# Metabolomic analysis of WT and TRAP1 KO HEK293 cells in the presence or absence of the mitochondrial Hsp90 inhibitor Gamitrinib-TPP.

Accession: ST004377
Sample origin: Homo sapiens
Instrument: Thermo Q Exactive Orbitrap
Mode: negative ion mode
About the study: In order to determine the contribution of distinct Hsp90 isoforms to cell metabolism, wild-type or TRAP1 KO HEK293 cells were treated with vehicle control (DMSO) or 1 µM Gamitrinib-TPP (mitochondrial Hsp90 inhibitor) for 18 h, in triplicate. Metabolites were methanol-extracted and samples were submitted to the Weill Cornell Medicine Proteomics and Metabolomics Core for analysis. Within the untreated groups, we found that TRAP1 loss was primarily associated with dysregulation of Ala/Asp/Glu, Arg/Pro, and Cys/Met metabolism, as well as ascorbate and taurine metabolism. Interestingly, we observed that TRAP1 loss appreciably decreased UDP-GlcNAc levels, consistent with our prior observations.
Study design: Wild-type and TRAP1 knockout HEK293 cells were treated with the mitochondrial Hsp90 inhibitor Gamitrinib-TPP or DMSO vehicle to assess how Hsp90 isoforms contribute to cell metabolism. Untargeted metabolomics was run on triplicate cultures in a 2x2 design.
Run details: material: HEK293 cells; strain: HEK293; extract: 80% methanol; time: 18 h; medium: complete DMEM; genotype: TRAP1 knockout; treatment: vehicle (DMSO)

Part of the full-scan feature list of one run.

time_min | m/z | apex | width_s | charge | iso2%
8.05 | 258.921 | 2.8e4 | 62 | - | -
8.07 | 319.077 | 1.9e5 | 13 | 1 | -
8.07 | 233.021 | 1.8e5 | 21 | - | -
8.07 | 244.032 | 8.5e4 | 14 | - | -
8.07 | 322.009 | 8.1e4 | 15 | - | -
8.07 | 125.001 | 4.4e4 | 6 | - | -
8.07 | 216.031 | 4.2e4 | 14 | - | -
8.07 | 352.042 | 4.2e4 | 15 | - | -
8.07 | 219.078 | 4.1e4 | 14 | - | -
8.07 | 315.096 | 3.6e4 | 10 | - | -
8.07 | 242.065 | 3.6e4 | 16 | - | -
8.07 | 325.065 | 3.4e4 | 12 | - | -
8.07 | 293.023 | 3.2e4 | 22 | - | -
8.07 | 215.033 | 2.9e4 | 20 | - | -
8.09 | 206.002 | 1.7e5 | 15 | - | -
8.09 | 312.050 | 1.5e5 | 15 | - | -
8.09 | 188.036 | 1.1e5 | 18 | - | -
8.09 | 207.999 | 5.6e4 | 17 | - | -
8.09 | 89.033 | 5.0e4 | 13 | - | -
8.09 | 270.039 | 4.4e4 | 15 | - | -
8.09 | 476.056 | 3.0e4 | 14 | - | -
8.09 | 155.009 | 2.8e4 | 33 | - | -
8.09 | 192.034 | 2.8e4 | 17 | - | -
8.09 | 174.962 | 2.8e4 | 31 | - | -
8.09 | 133.014 | 2.5e4 | 48 | - | -
8.09 | 388.036 | 2.5e4 | 10 | - | -
8.11 | 89.031 | 5.8e4 | 16 | - | -
8.11 | 188.050 | 3.0e4 | 12 | - | -
8.11 | 306.058 | 2.4e4 | 12 | - | -
8.13 | 89.047 | 2.5e5 | 9 | - | -
8.13 | 270.976 | 2.5e5 | 14 | - | -
8.13 | 260.057 | 1.9e5 | 12 | - | -
8.13 | 283.041 | 1.2e5 | 16 | - | -
8.13 | 89.034 | 6.5e4 | 16 | - | -
8.13 | 211.009 | 6.2e4 | 15 | - | -
8.13 | 336.011 | 3.5e4 | 12 | - | -
8.13 | 132.035 | 2.5e4 | 18 | - | -
8.15 | 287.990 | 1.6e5 | 14 | - | -
8.15 | 146.983 | 1.5e5 | 16 | - | -
8.15 | 105.019 | 1.5e5 | 147 | - | -
8.15 | 124.004 | 1.0e5 | 12 | - | -
8.15 | 211.020 | 9.1e4 | 21 | - | -
8.15 | 210.932 | 8.1e4 | 43 | - | -
8.15 | 277.024 | 7.0e4 | 10 | - | -
8.15 | 313.052 | 6.0e4 | 13 | - | -
8.15 | 290.983 | 5.0e4 | 12 | - | -
8.15 | 148.980 | 4.6e4 | 17 | - | -
8.15 | 276.992 | 2.9e4 | 18 | - | -
8.15 | 173.032 | 2.7e4 | 17 | - | -
8.17 | 208.935 | 1.9e5 | 44 | - | -
8.17 | 221.012 | 1.6e5 | 12 | - | -
8.17 | 179.056 | 1.6e5 | 12 | - | -
8.17 | 217.012 | 8.8e4 | 12 | - | -
8.17 | 269.979 | 8.2e4 | 13 | - | -
8.17 | 192.998 | 7.9e4 | 17 | - | -
8.17 | 185.012 | 7.5e4 | 14 | - | -
8.17 | 125.001 | 7.0e4 | 13 | - | -
8.17 | 289.985 | 6.2e4 | 13 | - | -
8.17 | 262.990 | 5.6e4 | 16 | - | -
8.17 | 241.031 | 5.3e4 | 14 | - | -
8.17 | 313.039 | 3.5e4 | 25 | - | -
8.17 | 271.975 | 3.1e4 | 12 | - | -
8.20 | 129.017 | 2.0e5 | 18 | - | -
8.20 | 253.031 | 1.9e5 | 22 | - | -
8.20 | 247.014 | 1.6e5 | 18 | - | -
8.20 | 133.031 | 8.8e4 | 19 | - | -
8.20 | 135.045 | 8.7e4 | 21 | - | -
8.20 | 231.036 | 7.7e4 | 17 | - | -
8.20 | 71.014 | 6.7e4 | 19 | - | -
8.20 | 365.044 | 4.4e4 | 16 | - | -
8.20 | 261.047 | 3.1e4 | 13 | - | -
8.20 | 270.942 | 2.9e4 | 26 | - | -
8.20 | 215.129 | 2.9e4 | 56 | - | -
8.22 | 115.021 | 2.2e5 | 18 | - | -
8.22 | 157.012 | 1.4e5 | 17 | - | -
8.22 | 187.001 | 1.1e5 | 18 | - | -
8.22 | 147.030 | 3.4e4 | 27 | - | -
8.22 | 173.007 | 3.3e4 | 15 | - | -
8.22 | 292.946 | 2.8e4 | 21 | - | -
8.24 | 89.003 | 2.3e5 | 17 | - | -
8.24 | 89.046 | 1.7e5 | 8 | - | -
8.24 | 172.031 | 1.2e5 | 17 | - | -
8.24 | 417.037 | 2.8e4 | 13 | - | -
8.26 | 103.040 | 2.8e5 | 70 | - | -
8.26 | 174.002 | 2.8e5 | 13 | - | -
8.26 | 89.030 | 7.9e4 | 17 | - | -
8.26 | 335.034 | 7.8e4 | 21 | - | -
8.26 | 329.017 | 5.8e4 | 23 | - | -
8.26 | 344.958 | 5.3e4 | 75 | - | -
8.26 | 427.018 | 3.6e4 | 29 | - | -
8.26 | 275.013 | 3.4e4 | 17 | - | -
8.26 | 426.961 | 3.3e4 | 21 | - | -
8.26 | 492.990 | 2.9e4 | 20 | - | -
8.26 | 171.015 | 2.5e4 | 14 | - | -
8.28 | 345.016 | 9.9e4 | 76 | - | -
8.28 | 410.988 | 5.9e4 | 26 | - | -
8.28 | 368.977 | 4.9e4 | 22 | - | -
8.28 | 280.978 | 3.8e4 | 24 | - | -
8.28 | 411.020 | 3.7e4 | 10 | - | -
8.28 | 545.015 | 2.7e4 | 18 | - | -
8.30 | 146.046 | 2.0e5 | 14 | - | -
8.30 | 387.026 | 1.4e5 | 70 | 1 | -
8.30 | 119.947 | 1.1e5 | 21 | - | -
8.30 | 141.011 | 8.2e4 | 12 | - | -
8.30 | 286.974 | 7.1e4 | 27 | - | -
8.30 | 469.029 | 6.2e4 | 24 | - | -
8.30 | 463.012 | 5.3e4 | 26 | - | -
8.30 | 360.990 | 3.7e4 | 27 | - | -
8.30 | 352.946 | 2.7e4 | 21 | - | -
8.30 | 156.912 | 2.6e4 | 12 | - | -
8.30 | 256.996 | 2.4e4 | 24 | - | -
8.30 | 121.944 | 2.4e4 | 17 | - | -
8.33 | 262.955 | 8.2e4 | 27 | - | -
8.33 | 403.000 | 3.8e4 | 69 | - | -
8.33 | 103.004 | 2.4e4 | 24 | - | -
8.35 | 146.082 | 6.3e4 | 16 | - | -
8.37 | 235.954 | 2.2e5 | 22 | - | -
8.37 | 328.984 | 1.0e5 | 76 | - | -
8.37 | 283.029 | 6.7e4 | 21 | - | -
8.37 | 313.931 | 3.7e4 | 15 | - | -
8.37 | 447.035 | 3.4e4 | 15 | - | -
8.37 | 148.970 | 3.2e4 | 16 | - | -
8.37 | 338.999 | 3.0e4 | 17 | - | -
8.37 | 100.986 | 2.5e4 | 18 | - | -
8.39 | 101.981 | 9.5e4 | 18 | - | -
8.39 | 141.023 | 8.0e4 | 138 | - | -
8.39 | 336.964 | 4.1e4 | 25 | - | -
8.39 | 145.971 | 3.1e4 | 21 | - | -
8.41 | 246.981 | 2.2e5 | 91 | - | -
8.41 | 174.992 | 6.9e4 | 27 | - | -
8.41 | 320.997 | 4.6e4 | 31 | - | -
8.41 | 225.995 | 4.5e4 | 18 | - | -
8.41 | 249.956 | 3.3e4 | 18 | - | -
8.41 | 421.002 | 2.6e4 | 13 | - | -
8.41 | 219.978 | 2.5e4 | 22 | - | -
8.41 | 450.980 | 2.3e4 | 16 | - | -
8.44 | 305.023 | 2.7e5 | 80 | 1 | -
8.44 | 299.006 | 1.6e5 | 22 | - | -
8.44 | 263.012 | 1.5e5 | 87 | - | -
8.44 | 381.009 | 9.6e4 | 20 | - | -
8.44 | 365.032 | 4.1e4 | 22 | - | -
8.44 | 235.039 | 3.1e4 | 13 | - | -
8.44 | 307.998 | 2.6e4 | 15 | - | -
8.44 | 178.973 | 2.4e4 | 24 | - | -
8.46 | 174.030 | 5.9e4 | 12 | - | -
8.46 | 278.986 | 4.3e4 | 85 | - | -
8.46 | 314.982 | 2.5e4 | 24 | - | -
8.46 | 236.953 | 2.5e4 | 17 | - | -
8.48 | 236.004 | 5.3e4 | 13 | - | -
8.50 | 201.049 | 2.1e5 | 9 | - | -
8.50 | 362.081 | 4.1e4 | 10 | - | -
8.50 | 238.994 | 3.8e4 | 29 | - | -
8.50 | 255.133 | 3.4e4 | 8 | - | -
8.50 | 290.037 | 2.8e4 | 5 | - | -
8.52 | 280.078 | 1.0e5 | 12 | - | -
8.52 | 135.045 | 1.0e5 | 8 | - | -
8.52 | 116.067 | 8.4e4 | 9 | - | -
8.52 | 212.060 | 8.2e4 | 14 | - | -
8.52 | 141.012 | 8.1e4 | 27 | - | -
8.52 | 214.022 | 7.7e4 | 16 | - | -
8.52 | 356.064 | 3.6e4 | 10 | - | -
8.52 | 438.067 | 3.0e4 | 8 | - | -
8.52 | 116.066 | 2.9e4 | 14 | - | -
8.52 | 320.070 | 2.5e4 | 8 | - | -
8.52 | 116.038 | 2.4e4 | 8 | - | -
8.55 | 124.004 | 9.1e4 | 18 | - | -
8.55 | 199.034 | 7.3e4 | 9 | - | -
8.55 | 274.061 | 4.0e4 | 13 | - | -
8.55 | 214.049 | 3.9e4 | 10 | - | -
8.55 | 172.015 | 3.3e4 | 12 | - | -
8.55 | 184.073 | 2.4e4 | 13 | - | -
8.57 | 116.076 | 1.1e5 | 16 | - | -
8.57 | 267.096 | 9.2e4 | 10 | - | -
8.57 | 278.062 | 6.2e4 | 13 | - | -
8.57 | 152.002 | 5.6e4 | 18 | - | -
8.57 | 202.026 | 4.9e4 | 126 | - | -
8.57 | 111.031 | 4.5e4 | 32 | - | -
8.57 | 141.061 | 2.9e4 | 93 | - | -
8.57 | 244.985 | 2.5e4 | 13 | - | -
8.57 | 150.056 | 2.4e4 | 26 | - | -
8.59 | 196.059 | 2.5e5 | 19 | 1 | -
8.59 | 217.083 | 1.5e5 | 16 | - | -
8.59 | 265.081 | 9.4e4 | 21 | - | -
8.59 | 203.023 | 8.0e4 | 177 | - | -
8.59 | 211.082 | 6.1e4 | 16 | - | -
8.59 | 329.997 | 4.4e4 | 25 | - | -
8.59 | 396.026 | 4.3e4 | 9 | - | -
8.59 | 228.987 | 2.5e4 | 12 | - | -
8.61 | 187.991 | 1.1e5 | 25 | - | -
8.61 | 456.048 | 6.8e4 | 9 | - | -
8.61 | 187.038 | 5.4e4 | 21 | - | -
8.61 | 272.045 | 3.2e4 | 7 | - | -
8.61 | 347.083 | 3.1e4 | 7 | - | -
8.61 | 221.025 | 2.8e4 | 34 | - | -
8.63 | 286.024 | 1.1e5 | 19 | - | -
8.63 | 525.069 | 6.3e4 | 19 | - | -
8.63 | 308.015 | 6.1e4 | 24 | - | -
8.63 | 267.997 | 3.3e4 | 10 | - | -
8.65 | 443.066 | 1.6e5 | 18 | - | -
8.65 | 337.019 | 7.6e4 | 12 | - | -
